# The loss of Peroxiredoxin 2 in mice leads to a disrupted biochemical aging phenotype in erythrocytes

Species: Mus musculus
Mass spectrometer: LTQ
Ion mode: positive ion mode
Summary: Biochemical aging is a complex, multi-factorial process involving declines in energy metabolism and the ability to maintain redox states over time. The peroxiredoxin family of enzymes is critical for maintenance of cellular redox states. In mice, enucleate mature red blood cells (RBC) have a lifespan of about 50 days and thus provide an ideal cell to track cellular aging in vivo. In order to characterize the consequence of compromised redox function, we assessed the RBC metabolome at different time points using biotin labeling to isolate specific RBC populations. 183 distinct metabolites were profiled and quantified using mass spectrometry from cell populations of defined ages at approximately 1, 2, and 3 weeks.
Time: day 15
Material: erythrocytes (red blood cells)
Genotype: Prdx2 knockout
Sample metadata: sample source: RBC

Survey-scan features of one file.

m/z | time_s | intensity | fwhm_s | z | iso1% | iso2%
262.1 | 367 | 1.7e4 | 4 | - | - | -
375.4 | 367 | 1.7e4 | 9 | - | - | -
158.2 | 367 | 1.5e4 | 9 | - | - | -
438.5 | 367 | 1.4e4 | 3 | - | - | -
159.2 | 367 | 1.4e4 | 5 | - | - | -
767.3 | 367 | 1.3e4 | 2 | - | - | -
563.6 | 367 | 1.2e4 | 4 | - | - | -
905.4 | 367 | 1.2e4 | 3 | - | - | -
579.0 | 367 | 1.1e4 | 8 | - | - | -
332.7 | 367 | 4.4e4 | 3 | - | - | -
489.5 | 367 | 2.1e4 | 10 | - | - | -
265.1 | 367 | 2.0e4 | 4 | - | - | -
334.6 | 367 | 2.0e4 | 3 | - | - | -
519.2 | 367 | 2.0e4 | 4 | 1 | 53 | -
239.1 | 367 | 1.9e4 | 10 | - | - | -
846.3 | 367 | 1.7e4 | 7 | - | - | -
679.5 | 367 | 1.6e4 | 4 | - | - | -
921.4 | 367 | 1.6e4 | 9 | 1 | 72 | -
683.7 | 367 | 1.4e4 | 2 | - | - | -
886.3 | 367 | 1.3e4 | 4 | - | - | -
317.0 | 367 | 1.3e4 | 7 | - | - | -
404.4 | 367 | 1.2e4 | 5 | - | - | -
292.3 | 367 | 1.0e4 | 4 | - | - | -
342.3 | 367 | 8.0e3 | 6 | - | - | -
682.3 | 368 | 4.2e4 | 2 | - | - | -
703.4 | 368 | 2.4e4 | 4 | 1 | 71 | -
498.3 | 368 | 2.1e4 | 6 | - | - | -
458.5 | 368 | 2.0e4 | 4 | - | - | -
340.4 | 368 | 1.8e4 | 6 | - | - | -
756.3 | 368 | 1.6e4 | 2 | - | - | -
357.3 | 368 | 1.5e4 | 8 | - | - | -
341.3 | 368 | 1.4e4 | 19 | - | - | -
618.2 | 368 | 1.2e4 | 3 | - | - | -
635.7 | 368 | 1.1e4 | 4 | - | - | -
244.2 | 368 | 1.1e4 | 4 | - | - | -
588.3 | 368 | 1.0e4 | 4 | - | - | -
461.6 | 368 | 9.9e3 | 4 | - | - | -
326.7 | 368 | 6.8e4 | 11 | - | - | -
681.3 | 368 | 4.1e4 | 4 | - | - | -
774.3 | 368 | 3.8e4 | 6 | - | - | -
659.8 | 368 | 3.7e4 | 3 | 1 | 43 | -
899.5 | 368 | 3.2e4 | 2 | - | - | -
323.5 | 368 | 2.8e4 | 3 | - | - | -
162.5 | 368 | 2.4e4 | 2 | - | - | -
821.6 | 368 | 2.3e4 | 8 | - | - | -
343.8 | 368 | 1.9e4 | 4 | - | - | -
490.4 | 368 | 1.8e4 | 10 | - | - | -
286.4 | 368 | 1.6e4 | 5 | - | - | -
266.2 | 368 | 1.5e4 | 2 | - | - | -
521.9 | 368 | 1.3e4 | 6 | - | - | -
902.4 | 368 | 1.2e4 | 4 | - | - | -
460.2 | 368 | 1.2e4 | 4 | - | - | -
891.7 | 368 | 1.1e4 | 3 | - | - | -
486.2 | 368 | 1.0e4 | 6 | - | - | -
692.6 | 368 | 9.3e3 | 4 | - | - | -
526.2 | 369 | 5.7e4 | 5 | - | - | -
747.4 | 369 | 3.9e4 | 8 | - | - | -
303.8 | 369 | 3.4e4 | 4 | - | - | -
776.3 | 369 | 3.4e4 | 3 | - | - | -
682.0 | 369 | 3.1e4 | 3 | - | - | -
321.7 | 369 | 3.0e4 | 8 | - | - | -
316.2 | 369 | 2.9e4 | 4 | - | - | -
850.2 | 369 | 2.9e4 | 5 | - | - | -
232.7 | 369 | 2.8e4 | 3 | - | - | -
710.4 | 369 | 2.6e4 | 4 | - | - | -
752.5 | 369 | 2.4e4 | 5 | - | - | -
352.4 | 369 | 2.2e4 | 4 | - | - | -
291.1 | 369 | 1.8e4 | 3 | - | - | -
639.8 | 369 | 1.7e4 | 2 | - | - | -
380.2 | 369 | 1.7e4 | 7 | - | - | -
799.4 | 369 | 1.5e4 | 5 | - | - | -
513.8 | 369 | 1.3e4 | 4 | - | - | -
253.1 | 369 | 1.2e4 | 4 | - | - | -
499.3 | 369 | 1.1e4 | 9 | - | - | -
249.0 | 369 | 1.0e4 | 3 | - | - | -
615.5 | 369 | 6.0e4 | 2 | - | - | -
637.6 | 369 | 5.5e4 | 3 | 1 | 33 | -
428.1 | 369 | 3.3e4 | 3 | - | - | -
322.7 | 369 | 3.3e4 | 10 | - | - | -
504.4 | 369 | 2.8e4 | 4 | - | - | -
898.4 | 369 | 2.7e4 | 4 | - | - | -
586.2 | 369 | 2.1e4 | 9 | - | - | -
290.2 | 369 | 1.9e4 | 15 | - | - | -
429.1 | 369 | 1.9e4 | 9 | - | - | -
923.4 | 369 | 1.7e4 | 2 | - | - | -
879.8 | 369 | 1.7e4 | 3 | - | - | -
247.1 | 369 | 1.7e4 | 4 | - | - | -
243.3 | 369 | 1.7e4 | 6 | - | - | -
386.4 | 369 | 1.6e4 | 4 | - | - | -
648.8 | 369 | 1.2e4 | 5 | - | - | -
914.0 | 369 | 1.2e4 | 3 | - | - | -
611.3 | 369 | 1.1e4 | 3 | - | - | -
471.3 | 369 | 9.6e3 | 3 | - | - | -
483.2 | 369 | 6.9e4 | 3 | - | - | -
330.8 | 369 | 5.7e4 | 11 | - | - | -
876.4 | 369 | 4.7e4 | 5 | 1 | 53 | -
192.0 | 369 | 4.2e4 | 18 | - | - | -
362.1 | 369 | 3.6e4 | 12 | - | - | -
313.3 | 369 | 3.2e4 | 4 | - | - | -
467.2 | 369 | 3.0e4 | 2 | - | - | -
495.7 | 369 | 2.7e4 | 5 | - | - | -
705.3 | 369 | 2.7e4 | 2 | - | - | -
322.3 | 369 | 2.7e4 | 4 | - | - | -
221.0 | 369 | 2.5e4 | 5 | - | - | -
283.2 | 369 | 2.4e4 | 9 | - | - | -
191.0 | 369 | 2.3e4 | 7 | - | - | -
273.2 | 369 | 2.3e4 | 13 | - | - | -
489.2 | 369 | 2.0e4 | 3 | - | - | -
891.3 | 369 | 1.7e4 | 6 | - | - | -
842.3 | 369 | 1.6e4 | 3 | - | - | -
778.7 | 369 | 1.5e4 | 6 | - | - | -
761.2 | 369 | 1.5e4 | 4 | - | - | -
598.4 | 369 | 1.4e4 | 3 | - | - | -
909.3 | 369 | 1.2e4 | 2 | - | - | -
746.3 | 370 | 6.1e4 | 7 | - | - | -
593.4 | 370 | 6.1e4 | 2 | - | - | -
224.0 | 370 | 6.0e4 | 23 | - | - | -
812.4 | 370 | 6.0e4 | 8 | - | - | -
802.7 | 370 | 4.6e4 | 4 | - | - | -
888.2 | 370 | 4.2e4 | 11 | 1 | 56 | -
232.1 | 370 | 3.3e4 | 12 | - | - | -
900.5 | 370 | 3.0e4 | 3 | 1 | 68 | -
818.0 | 370 | 3.0e4 | 2 | - | - | -
427.1 | 370 | 3.0e4 | 14 | - | - | -
652.6 | 370 | 2.4e4 | 5 | - | - | -
843.3 | 370 | 2.3e4 | 3 | - | - | -
573.8 | 370 | 2.2e4 | 2 | - | - | -
524.3 | 370 | 2.2e4 | 10 | - | - | -
560.3 | 370 | 2.2e4 | 4 | - | - | -
257.1 | 370 | 2.2e4 | 23 | - | - | -
511.4 | 370 | 2.0e4 | 5 | - | - | -
572.3 | 370 | 1.8e4 | 6 | - | - | -
317.5 | 370 | 1.6e4 | 4 | - | - | -
286.1 | 370 | 1.5e4 | 4 | - | - | -
635.3 | 370 | 1.5e4 | 3 | - | - | -
714.5 | 370 | 1.1e4 | 6 | - | - | -
699.4 | 370 | 1.1e4 | 5 | - | - | -
835.1 | 370 | 6.9e4 | 2 | - | - | -
404.9 | 370 | 4.6e4 | 2 | - | - | -
414.3 | 370 | 3.3e4 | 4 | - | - | -
791.6 | 370 | 3.3e4 | 9 | - | - | -
451.5 | 370 | 2.3e4 | 3 | - | - | -
540.5 | 370 | 2.0e4 | 7 | - | - | -
732.0 | 370 | 1.9e4 | 5 | - | - | -
141.2 | 370 | 1.1e4 | 6 | - | - | -
128.2 | 370 | 8.2e3 | 4 | - | - | -
304.8 | 371 | 4.8e4 | 11 | - | - | -
384.3 | 371 | 3.9e4 | 7 | - | - | -
439.5 | 371 | 3.4e4 | 4 | - | - | -
222.0 | 371 | 2.3e4 | 40 | - | - | -
751.4 | 371 | 2.1e4 | 8 | - | - | -
770.5 | 371 | 2.0e4 | 11 | - | - | -
366.2 | 371 | 1.7e4 | 9 | - | - | -
444.5 | 371 | 1.7e4 | 3 | - | - | -
569.8 | 371 | 1.7e4 | 4 | - | - | -
254.0 | 371 | 1.5e4 | 10 | - | - | -
722.6 | 371 | 1.4e4 | 3 | - | - | -
413.7 | 371 | 4.5e4 | 8 | - | - | -
510.4 | 371 | 3.3e4 | 5 | - | - | -
399.3 | 371 | 3.1e4 | 21 | - | - | -
336.3 | 371 | 2.9e4 | 8 | - | - | -
437.0 | 371 | 2.6e4 | 3 | - | - | -
270.2 | 371 | 2.5e4 | 7 | - | - | -
717.0 | 371 | 2.0e4 | 5 | - | - | -
838.2 | 371 | 1.8e4 | 3 | - | - | -
732.9 | 371 | 1.7e4 | 3 | - | - | -
386.1 | 371 | 1.3e4 | 4 | - | - | -
604.8 | 371 | 1.0e4 | 1 | - | - | -
801.9 | 371 | 6.6e4 | 4 | - | - | -
914.2 | 371 | 3.2e4 | 4 | - | - | -
766.3 | 371 | 3.2e4 | 6 | - | - | -
368.4 | 371 | 2.4e4 | 11 | - | - | -
524.7 | 371 | 2.3e4 | 5 | - | - | -
376.2 | 371 | 2.0e4 | 16 | - | - | -
556.1 | 371 | 1.8e4 | 3 | - | - | -
509.2 | 371 | 1.6e4 | 5 | - | - | -
884.6 | 371 | 1.5e4 | 3 | - | - | -
676.1 | 371 | 1.3e4 | 6 | - | - | -
457.2 | 371 | 1.0e4 | 11 | - | - | -
651.0 | 371 | 1.0e4 | 3 | - | - | -
724.3 | 372 | 6.3e4 | 4 | - | - | -
542.3 | 372 | 3.0e4 | 4 | 1 | 49 | -
227.1 | 372 | 2.3e4 | 16 | - | - | -
564.2 | 372 | 2.1e4 | 10 | - | - | -
560.7 | 372 | 1.8e4 | 3 | - | - | -
840.4 | 372 | 1.7e4 | 11 | - | - | -
275.0 | 372 | 1.7e4 | 7 | - | - | -
548.4 | 372 | 1.6e4 | 3 | - | - | -
731.0 | 372 | 1.6e4 | 4 | - | - | -
704.7 | 372 | 1.2e4 | 2 | - | - | -
527.3 | 372 | 6.0e4 | 3 | - | - | -
306.3 | 372 | 4.0e4 | 4 | - | - | -
507.5 | 372 | 3.9e4 | 4 | - | - | -
750.4 | 372 | 3.7e4 | 3 | - | - | -
361.4 | 372 | 3.1e4 | 6 | - | - | -
700.6 | 372 | 2.5e4 | 5 | - | - | -
753.5 | 372 | 2.0e4 | 4 | - | - | -
430.0 | 372 | 1.7e4 | 4 | - | - | -
644.3 | 372 | 1.6e4 | 9 | - | - | -
797.1 | 372 | 1.3e4 | 4 | - | - | -
